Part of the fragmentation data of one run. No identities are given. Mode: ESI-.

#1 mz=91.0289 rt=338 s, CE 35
50.0024(19%)
54.0787(1%)
59.9661(6%)
64.0181(5%)
65.0133(2%)
74.9896(28%)
75.9610(5%)
91.0289(100%)

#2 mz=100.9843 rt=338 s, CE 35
51.0057(20%)
56.9945(59%)
60.9918(24%)
63.0269(18%)
74.9926(100%)
87.9053(21%)

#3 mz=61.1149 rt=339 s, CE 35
60.9919(100%)

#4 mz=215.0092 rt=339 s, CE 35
65.9570(15%)
66.9648(31%)
93.0527(6%)
138.0385(4%)
142.9962(5%)
143.9997(6%)
144.0080(7%)
147.0998(10%)
149.1154(17%)
215.0093(100%)

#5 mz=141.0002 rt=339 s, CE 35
63.9612(20%)
74.9926(100%)
110.9243(3%)
141.0005(18%)

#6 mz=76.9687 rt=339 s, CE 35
59.9660(4%)
59.9840(3%)
76.9688(100%)

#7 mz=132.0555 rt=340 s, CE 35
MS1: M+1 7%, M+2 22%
65.0134(14%)
67.0289(74%)
77.0133(10%)
81.0445(15%)
91.0289(100%)
93.0001(13%)
105.0447(30%)
117.0276(7%)
125.1585(6%)
132.0556(93%)

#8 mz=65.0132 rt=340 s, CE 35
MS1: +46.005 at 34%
64.0055(3%)
64.9690(2%)
64.9884(1%)
65.0133(100%)

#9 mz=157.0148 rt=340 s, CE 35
65.0134(5%)
74.9926(10%)
78.9722(5%)
79.9799(6%)
90.9702(21%)
92.0494(15%)
93.0527(54%)
115.0291(5%)
130.0400(16%)
157.0153(100%)

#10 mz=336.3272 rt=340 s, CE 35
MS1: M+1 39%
58.0285(7%)
61.9871(4%)
64.0148(2%)
90.8713(2%)
118.0262(2%)
133.9967(2%)
194.0746(2%)
224.8396(2%)
318.8893(3%)
336.3274(100%)

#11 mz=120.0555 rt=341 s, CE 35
53.0590(2%)
61.9872(15%)
65.0133(3%)
79.0289(5%)
120.0556(100%)

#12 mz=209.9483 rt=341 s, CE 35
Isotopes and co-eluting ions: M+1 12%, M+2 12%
61.9871(100%)
63.9612(1%)
64.9690(2%)
141.0005(8%)
156.0115(7%)
209.9485(49%)

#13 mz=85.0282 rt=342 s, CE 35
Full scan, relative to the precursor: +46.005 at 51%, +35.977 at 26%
68.9551(62%)
85.0283(100%)

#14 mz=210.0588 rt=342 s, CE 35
61.9871(100%)
63.9612(2%)
64.9690(2%)
92.0493(1%)
141.0005(9%)
156.0115(8%)
210.0588(13%)

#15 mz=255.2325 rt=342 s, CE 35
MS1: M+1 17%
255.2330(100%)

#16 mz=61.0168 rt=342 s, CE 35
60.9919(100%)

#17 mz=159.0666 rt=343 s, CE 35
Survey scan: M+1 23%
57.0334(10%)
61.9871(47%)
65.0133(28%)
74.9926(15%)
78.9176(100%)
93.0526(10%)
106.0398(14%)
118.9409(15%)
132.0559(27%)
159.0665(35%)

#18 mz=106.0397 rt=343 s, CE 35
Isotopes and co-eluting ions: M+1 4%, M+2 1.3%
59.9953(2%)
61.0875(1%)
64.0181(12%)
65.0133(16%)
79.0291(1%)
106.0399(100%)

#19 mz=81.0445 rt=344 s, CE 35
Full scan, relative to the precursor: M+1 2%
64.0180(6%)
65.0133(20%)
81.0446(100%)

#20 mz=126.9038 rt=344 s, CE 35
59.0115(1%)
76.0772(1%)
97.2923(1%)
123.6465(1%)
126.9039(100%)

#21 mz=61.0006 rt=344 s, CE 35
60.9918(100%)

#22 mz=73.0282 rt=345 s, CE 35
72.9919(2%)
73.0282(100%)

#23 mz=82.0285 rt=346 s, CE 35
64.0180(8%)
65.9973(11%)
66.0085(13%)
66.0166(7%)
66.9261(3%)
66.9580(4%)
77.0147(3%)
82.0286(100%)

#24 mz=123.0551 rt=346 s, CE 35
56.9945(24%)
58.0286(22%)
58.9770(8%)
59.0410(9%)
65.0133(11%)
81.0445(100%)
82.0286(38%)
88.9284(9%)
96.0443(9%)
123.0552(80%)

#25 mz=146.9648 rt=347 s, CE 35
61.9871(100%)
105.0445(1%)

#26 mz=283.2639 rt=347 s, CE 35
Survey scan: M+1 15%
283.2642(100%)

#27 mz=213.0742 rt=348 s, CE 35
63.9612(10%)
64.9690(21%)
92.0493(3%)
93.0527(3%)
136.0427(3%)
141.0005(4%)
142.0041(4%)
147.0998(7%)
149.1155(12%)
213.0780(100%)

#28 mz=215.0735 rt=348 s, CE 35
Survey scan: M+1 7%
65.9570(11%)
66.9649(23%)
92.0494(3%)
93.0527(4%)
142.9965(3%)
143.9998(5%)
144.0082(6%)
147.0999(7%)
149.1155(14%)
215.0737(100%)

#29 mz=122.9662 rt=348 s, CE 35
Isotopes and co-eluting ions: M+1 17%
56.9945(12%)
58.0285(21%)
63.0554(7%)
64.0180(12%)
65.0133(15%)
72.9116(9%)
81.0445(100%)
82.0285(29%)
95.0595(8%)
96.0442(13%)

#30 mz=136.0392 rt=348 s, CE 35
62.9668(58%)
63.9612(75%)
67.0289(53%)
94.0397(71%)
103.9926(56%)
118.0397(77%)
121.0774(61%)
136.0392(100%)

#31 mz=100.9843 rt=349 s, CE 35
56.9945(85%)
60.9919(50%)
74.9925(100%)

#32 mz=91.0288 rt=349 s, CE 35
50.0024(22%)
59.0126(3%)
59.9660(3%)
64.0180(6%)
65.0133(2%)
74.9896(20%)
75.9609(3%)
91.0289(100%)

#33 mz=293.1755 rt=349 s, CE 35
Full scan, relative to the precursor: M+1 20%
61.9872(20%)
71.0127(8%)
146.9649(8%)
192.1148(4%)
218.0376(4%)
218.0505(4%)
220.1465(41%)
221.1543(100%)
236.1052(75%)
293.1777(24%)

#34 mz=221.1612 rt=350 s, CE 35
56.9947(29%)
61.9872(100%)
64.8928(26%)
75.9327(30%)
92.0494(27%)
136.0434(25%)
164.0828(28%)
207.1385(65%)

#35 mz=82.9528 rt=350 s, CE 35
66.9580(5%)
82.9529(100%)

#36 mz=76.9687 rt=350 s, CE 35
59.9661(4%)
59.9840(3%)
76.9688(100%)

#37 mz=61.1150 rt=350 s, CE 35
60.9919(100%)

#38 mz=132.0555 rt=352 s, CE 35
65.0132(17%)
67.0290(68%)
76.0459(5%)
77.0132(8%)
81.0445(19%)
91.0290(100%)
93.0000(15%)
105.0446(35%)
109.1175(4%)
132.0556(87%)

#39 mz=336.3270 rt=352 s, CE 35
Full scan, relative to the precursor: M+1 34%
56.9086(2%)
58.0285(2%)
61.9870(3%)
98.8690(2%)
103.9575(2%)
141.1203(2%)
215.0938(2%)
221.0891(3%)
336.3273(100%)

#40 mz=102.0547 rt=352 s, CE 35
61.9871(55%)
73.0282(89%)
102.0548(100%)

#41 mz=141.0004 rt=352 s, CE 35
63.9612(24%)
73.0257(4%)
74.9926(100%)
100.8770(4%)
121.9819(4%)
125.1196(3%)
137.1663(4%)
141.0005(18%)

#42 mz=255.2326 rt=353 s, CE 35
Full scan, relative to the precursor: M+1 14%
255.2328(100%)

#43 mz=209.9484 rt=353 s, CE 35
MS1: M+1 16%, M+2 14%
61.9871(100%)
63.9612(3%)
64.9690(2%)
92.0492(1%)
141.0005(12%)
156.0115(11%)
209.9485(45%)

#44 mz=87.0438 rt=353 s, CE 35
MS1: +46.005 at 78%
51.9704(3%)
87.0439(100%)

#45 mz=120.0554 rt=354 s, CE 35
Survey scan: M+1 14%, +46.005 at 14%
61.9871(15%)
65.0133(2%)
66.0564(2%)
79.0289(5%)
79.9560(2%)
103.9190(3%)
120.0556(100%)

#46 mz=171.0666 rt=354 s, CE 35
65.0133(28%)
79.9562(97%)
89.0133(16%)
96.9589(34%)
105.0446(22%)
127.0754(16%)
129.0449(11%)
130.0401(19%)
144.0559(38%)
171.0669(100%)

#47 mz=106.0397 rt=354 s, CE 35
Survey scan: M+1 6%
59.9953(2%)
64.0180(11%)
65.0133(14%)
79.0288(1%)
106.0399(100%)

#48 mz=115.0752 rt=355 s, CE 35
53.9849(5%)
59.0126(13%)
71.0126(12%)
71.0490(8%)
73.0395(11%)
88.9128(6%)
113.1329(5%)
115.0753(100%)

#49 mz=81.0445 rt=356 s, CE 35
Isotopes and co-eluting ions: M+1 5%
64.0180(5%)
65.0133(23%)
70.0534(1%)
81.0446(100%)

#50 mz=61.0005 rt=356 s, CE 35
60.9919(100%)

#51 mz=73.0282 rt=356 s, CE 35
72.9918(1%)
73.0282(100%)

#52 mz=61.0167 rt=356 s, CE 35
60.9919(100%)

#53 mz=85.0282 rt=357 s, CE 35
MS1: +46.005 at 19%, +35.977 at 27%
68.9551(42%)
79.5132(12%)
85.0282(100%)

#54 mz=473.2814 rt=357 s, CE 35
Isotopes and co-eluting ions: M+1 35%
61.9871(1%)
158.1622(1%)
192.8447(1%)
203.7786(1%)
205.1593(6%)
292.0316(1%)
359.7189(1%)
421.8365(1%)
457.2501(5%)
473.2827(100%)

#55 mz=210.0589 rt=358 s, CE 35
61.9871(100%)
63.9612(3%)
64.9691(4%)
92.0493(2%)
141.0006(17%)
156.0116(14%)
183.0668(1%)
210.0589(23%)

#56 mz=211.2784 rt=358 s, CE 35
63.9612(54%)
64.9690(100%)
92.0493(29%)
93.0333(4%)
134.0271(4%)
136.0428(21%)
141.0006(37%)
146.0966(33%)
148.1122(54%)
156.0116(17%)

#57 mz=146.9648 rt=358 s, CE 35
61.9871(100%)

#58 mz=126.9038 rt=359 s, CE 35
85.0394(2%)
101.9013(1%)
126.9039(100%)

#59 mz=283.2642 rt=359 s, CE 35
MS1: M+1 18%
283.2642(100%)

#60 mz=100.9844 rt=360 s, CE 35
56.9945(83%)
58.0287(40%)
61.9871(41%)
67.9324(23%)
73.0282(30%)
74.9925(100%)

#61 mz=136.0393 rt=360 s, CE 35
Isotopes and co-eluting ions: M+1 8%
50.9419(58%)
65.0133(65%)
67.0289(92%)
96.0314(100%)
96.0767(80%)
109.0395(82%)
109.9411(79%)
118.0400(80%)

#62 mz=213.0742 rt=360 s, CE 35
63.9612(10%)
64.9690(20%)
92.0493(3%)
93.0527(3%)
136.0428(2%)
141.0005(4%)
142.0042(5%)
147.0999(7%)
149.1155(11%)
213.0780(100%)

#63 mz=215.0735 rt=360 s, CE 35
65.9570(10%)
66.9648(21%)
92.0493(3%)
93.0526(4%)
142.9963(4%)
143.9997(5%)
144.0081(5%)
147.0999(9%)
149.1155(13%)
215.0737(100%)

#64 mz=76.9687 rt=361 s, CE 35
59.9661(4%)
59.9840(3%)
76.9688(100%)

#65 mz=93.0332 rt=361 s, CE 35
63.9475(1%)
63.9910(1%)
64.0290(1%)
65.0133(2%)
65.0385(2%)
65.9973(2%)
66.0338(1%)
73.0103(5%)
74.9896(2%)
93.0334(100%)

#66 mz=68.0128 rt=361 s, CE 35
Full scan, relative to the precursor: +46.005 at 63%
50.0024(34%)
52.8859(1%)
54.9467(1%)
54.9817(1%)
59.4227(1%)
60.5269(1%)
65.4635(1%)
65.9973(3%)
68.0129(100%)

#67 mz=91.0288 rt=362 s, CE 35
50.0024(27%)
59.0126(14%)
59.9661(6%)
74.9895(36%)
75.9608(4%)
91.0289(100%)

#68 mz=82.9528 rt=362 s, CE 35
66.9580(6%)
82.9529(100%)

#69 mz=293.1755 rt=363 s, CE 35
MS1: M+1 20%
61.9871(16%)
71.0127(9%)
79.9561(2%)
96.9589(3%)
146.9652(8%)
192.1152(5%)
220.1465(48%)
221.1543(100%)
236.1051(84%)
293.1776(29%)

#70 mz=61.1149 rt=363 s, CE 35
60.9919(100%)

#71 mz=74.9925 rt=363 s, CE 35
50.9136(1%)
59.9660(4%)
69.9042(1%)
74.9925(100%)

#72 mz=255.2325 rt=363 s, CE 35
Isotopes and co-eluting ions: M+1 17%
255.2328(100%)

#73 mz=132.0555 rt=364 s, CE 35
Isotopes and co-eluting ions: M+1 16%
65.0133(14%)
67.0289(71%)
77.0131(9%)
81.0446(19%)
91.0289(100%)
93.0000(13%)
93.0739(5%)
105.0447(26%)
132.0556(95%)

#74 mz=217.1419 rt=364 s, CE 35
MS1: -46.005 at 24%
61.9871(93%)
62.8968(61%)
72.9046(93%)
93.9367(70%)
127.9255(63%)
145.0116(100%)

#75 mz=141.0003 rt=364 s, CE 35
63.9611(22%)
74.9926(100%)
75.9932(5%)
119.9874(5%)
141.0007(22%)

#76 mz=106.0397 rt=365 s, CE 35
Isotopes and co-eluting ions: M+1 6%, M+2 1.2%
59.9953(1%)
64.0181(12%)
65.0133(16%)
106.0399(100%)

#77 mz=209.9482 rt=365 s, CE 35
61.9872(100%)
63.9612(6%)
64.9691(6%)
92.0495(4%)
103.9190(2%)
141.0007(35%)
146.0966(2%)
156.0117(31%)
183.0669(2%)
209.9487(51%)

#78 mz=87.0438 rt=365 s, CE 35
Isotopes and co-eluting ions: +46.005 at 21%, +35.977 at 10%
57.1625(3%)
64.5257(3%)
69.6828(3%)
72.7373(5%)
72.7920(4%)
76.0164(3%)
79.4990(5%)
87.0439(100%)

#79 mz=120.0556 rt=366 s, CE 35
59.9929(2%)
61.9871(11%)
65.0133(3%)
76.0025(2%)
79.0289(4%)
93.0334(2%)
120.0556(100%)

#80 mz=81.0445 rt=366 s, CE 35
64.0181(6%)
65.0133(22%)
75.9762(1%)
81.0446(100%)

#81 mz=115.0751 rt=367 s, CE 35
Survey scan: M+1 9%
52.9020(4%)
59.0126(12%)
64.0075(5%)
71.0126(8%)
71.0490(10%)
73.0394(10%)
75.9689(6%)
101.9004(6%)
115.0753(100%)

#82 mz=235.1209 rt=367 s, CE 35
177.0913(34%)
190.0992(2%)
207.1387(3%)
216.1022(2%)
217.0867(4%)
217.1107(3%)
218.0943(13%)
220.0974(4%)
220.1464(3%)
235.1211(100%)

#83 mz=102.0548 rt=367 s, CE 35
61.7445(6%)
61.9872(41%)
69.5058(7%)
70.2436(7%)
73.0282(72%)
88.8504(6%)
92.1747(7%)
97.6300(7%)
102.0549(100%)

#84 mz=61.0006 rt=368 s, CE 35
60.9919(100%)

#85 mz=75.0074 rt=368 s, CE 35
59.9661(21%)
75.0075(100%)

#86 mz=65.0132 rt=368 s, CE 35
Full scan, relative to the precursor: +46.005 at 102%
61.9139(1%)
65.0133(100%)

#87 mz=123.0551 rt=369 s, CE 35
56.9945(17%)
58.0286(11%)
59.9840(8%)
64.0181(10%)
65.0132(8%)
81.0446(100%)
82.0286(22%)
105.0903(7%)
108.1227(7%)
123.0553(75%)

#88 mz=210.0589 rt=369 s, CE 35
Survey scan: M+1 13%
61.9871(100%)
63.9612(12%)
64.9690(10%)
92.0493(8%)
103.9190(2%)
141.0005(58%)
156.0115(49%)
156.0560(2%)
183.0670(4%)
210.0588(83%)

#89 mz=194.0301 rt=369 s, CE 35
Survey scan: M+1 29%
74.9926(100%)
108.0441(14%)
115.0238(19%)
127.0241(8%)
140.0556(21%)
141.0033(8%)
168.0508(39%)
176.9285(19%)
177.9989(19%)
194.0304(66%)

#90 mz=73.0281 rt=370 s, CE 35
68.9651(1%)
73.0283(100%)

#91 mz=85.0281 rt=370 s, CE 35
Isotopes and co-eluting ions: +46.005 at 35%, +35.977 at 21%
68.9550(50%)
85.0282(100%)

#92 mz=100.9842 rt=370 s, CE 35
56.9946(80%)
58.0286(34%)
60.9919(38%)
61.9842(24%)
74.9927(100%)

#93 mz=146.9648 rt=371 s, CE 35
61.9871(100%)
105.0445(1%)
119.0239(2%)
146.9652(1%)

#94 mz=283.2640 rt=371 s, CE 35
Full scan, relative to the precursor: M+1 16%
283.2641(100%)

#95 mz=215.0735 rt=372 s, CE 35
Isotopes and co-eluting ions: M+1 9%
65.9570(12%)
66.9648(22%)
93.0527(4%)
138.0387(3%)
142.9964(4%)
143.9998(5%)
144.0079(5%)
147.0998(8%)
149.1155(14%)
215.0736(100%)

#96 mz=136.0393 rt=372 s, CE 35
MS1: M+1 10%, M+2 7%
51.0719(42%)
63.9612(86%)
64.0181(61%)
92.0493(52%)
95.0237(50%)
96.0318(63%)
109.9408(61%)
118.0401(72%)
136.0394(100%)

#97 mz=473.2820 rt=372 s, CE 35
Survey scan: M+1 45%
61.9870(1%)
102.0128(1%)
205.1592(8%)
241.1504(1%)
243.1872(1%)
302.0359(1%)
339.3940(1%)
354.8828(1%)
457.2504(5%)
473.2827(100%)

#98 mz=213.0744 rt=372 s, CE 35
63.9612(10%)
64.9690(20%)
92.0493(3%)
93.0527(3%)
141.0005(3%)
142.0041(4%)
147.0998(8%)
149.1155(12%)
157.0151(3%)
213.0779(100%)

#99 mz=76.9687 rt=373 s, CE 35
59.9661(4%)
59.9841(3%)
76.9688(100%)

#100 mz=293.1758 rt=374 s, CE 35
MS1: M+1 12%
61.9871(9%)
71.0127(8%)
96.9589(2%)
146.9649(6%)
192.1149(6%)
218.0499(9%)
220.1465(42%)
221.1543(100%)
236.1051(85%)
293.1778(23%)

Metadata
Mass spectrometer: Q Exactive
This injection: latitude and longitude as deposited: 48.15 N, 123.01 W; material: marine particulate matter on filter; treatment: 13C7,15N-labelled homarine; time: 0 hours; setting: Puget Sound seawater, 8 m depth, summer; dose: 90 nM; method: HILIC negative mode DDA
Study: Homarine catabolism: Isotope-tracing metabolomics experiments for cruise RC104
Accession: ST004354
